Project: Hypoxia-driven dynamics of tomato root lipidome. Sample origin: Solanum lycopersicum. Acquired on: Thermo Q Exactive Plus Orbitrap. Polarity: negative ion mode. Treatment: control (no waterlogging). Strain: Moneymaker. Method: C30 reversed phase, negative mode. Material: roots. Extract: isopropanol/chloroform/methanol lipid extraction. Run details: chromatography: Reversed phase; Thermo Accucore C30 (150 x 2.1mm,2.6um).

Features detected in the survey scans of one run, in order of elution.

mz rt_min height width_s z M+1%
178.948 39.31 6.5e4 84 - -
146.922 39.36 5.2e5 10 - -
115.960 39.38 1.7e5 16 - -
193.931 39.41 1.0e5 36 - -
234.820 39.44 2.5e5 10 - -
115.915 39.44 1.8e5 35 - -
235.820 39.44 6.2e4 16 - -
193.034 39.44 6.1e4 21 - -
174.084 39.44 5.4e4 13 - -
197.807 39.46 2.7e5 6 - -
195.810 39.46 1.9e5 6 - -
205.839 39.46 1.4e5 6 - -
150.888 39.46 1.3e5 19 - -
188.100 39.46 1.2e5 6 - -
112.998 39.46 8.8e4 18 - -
112.946 39.46 7.0e4 40 - -
170.832 39.46 5.7e4 13 - -
114.018 39.46 5.6e4 21 - -
189.931 39.54 5.6e4 49 - -
100.925 39.60 4.4e5 11 - -
144.917 39.60 1.3e5 37 - -
132.917 39.60 5.7e4 11 - -
115.915 39.62 1.7e5 43 - -
189.007 39.62 9.3e4 57 - -
115.959 39.68 1.8e5 54 - -
113.023 39.68 1.4e5 46 - -
144.917 39.78 1.3e5 28 - -
112.980 39.83 5.9e4 38 - -
193.931 39.97 9.8e4 14 - -
144.917 39.99 1.1e5 24 - -
100.925 40.02 4.5e5 28 - -
101.940 40.07 1.4e5 73 - -
193.931 40.12 8.5e4 17 - -
130.928 40.15 3.7e5 11 - -
115.916 40.26 1.7e5 43 - -
144.917 40.26 1.4e5 29 - -
117.924 40.28 2.1e5 38 - -
144.979 40.28 1.0e5 11 - -
112.980 40.28 5.8e4 17 - -
100.925 40.39 3.8e5 19 - -
115.915 40.39 1.5e5 31 - -
319.817 40.50 5.5e4 18 - -
112.980 40.55 6.4e4 28 - -
197.807 40.61 1.9e5 14 - -
195.810 40.61 1.2e5 18 - -
205.839 40.61 1.0e5 11 - -
170.832 40.61 8.7e4 17 - -
321.814 40.61 6.6e4 26 - -
146.922 40.63 5.1e5 11 - -
100.925 40.66 3.8e5 10 - -
193.931 40.66 1.0e5 8 - -
207.836 40.69 7.8e4 9 - -
115.915 40.71 1.7e5 37 - -
144.917 40.76 1.3e5 45 - -
100.925 40.79 4.4e5 11 - -
193.931 40.79 9.6e4 13 - -
